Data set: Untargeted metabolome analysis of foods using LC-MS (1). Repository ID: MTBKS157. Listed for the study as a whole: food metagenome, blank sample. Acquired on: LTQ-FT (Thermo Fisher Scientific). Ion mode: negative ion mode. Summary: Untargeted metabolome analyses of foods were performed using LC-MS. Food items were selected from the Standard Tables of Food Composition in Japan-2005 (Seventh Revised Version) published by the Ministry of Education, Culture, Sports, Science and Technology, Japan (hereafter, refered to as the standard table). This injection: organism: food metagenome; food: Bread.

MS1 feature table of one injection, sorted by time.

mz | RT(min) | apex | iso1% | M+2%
671.968 | 61.92 | 2.1e4 | - | -
559.453 | 61.92 | 2.1e4 | - | -
1104.907 | 61.92 | 2.0e4 | - | -
611.608 | 61.92 | 1.8e4 | - | -
326.149 | 61.92 | 1.7e4 | - | -
517.348 | 61.92 | 1.7e4 | - | -
502.238 | 61.92 | 1.6e4 | - | -
745.545 | 61.92 | 1.6e4 | - | -
332.380 | 61.92 | 1.6e4 | - | -
520.342 | 61.92 | 1.4e4 | - | -
328.431 | 61.92 | 1.3e4 | - | -
516.728 | 61.92 | 1.3e4 | - | -
132.098 | 61.92 | 1.1e4 | - | -
527.075 | 61.92 | 1.0e4 | - | -
1065.619 | 61.92 | 9.4e3 | - | -
450.790 | 61.92 | 9.3e3 | - | -
328.232 | 61.92 | 9.1e3 | - | -
989.717 | 61.92 | 8.5e3 | - | -
660.383 | 61.92 | 7.1e3 | - | -
711.400 | 61.92 | 6.7e3 | - | -
659.442 | 61.95 | 4.2e4 | 36 | 10
329.239 | 61.95 | 4.0e4 | - | -
552.455 | 61.95 | 3.4e4 | - | -
131.897 | 61.95 | 3.3e4 | - | -
329.242 | 61.95 | 3.0e4 | - | -
847.077 | 61.95 | 2.9e4 | - | -
424.971 | 61.95 | 2.8e4 | - | -
846.080 | 61.95 | 2.6e4 | - | -
518.840 | 61.95 | 2.6e4 | - | -
326.156 | 61.95 | 2.4e4 | - | -
845.086 | 61.95 | 2.4e4 | - | -
460.384 | 61.95 | 2.3e4 | - | -
659.501 | 61.95 | 2.2e4 | 35 | 28
841.133 | 61.95 | 2.0e4 | - | -
1354.020 | 61.95 | 2.0e4 | - | -
332.367 | 61.95 | 2.0e4 | - | -
560.762 | 61.95 | 1.8e4 | - | -
481.781 | 61.95 | 1.7e4 | - | -
659.430 | 61.95 | 1.7e4 | 36 | -
326.146 | 61.95 | 1.5e4 | - | -
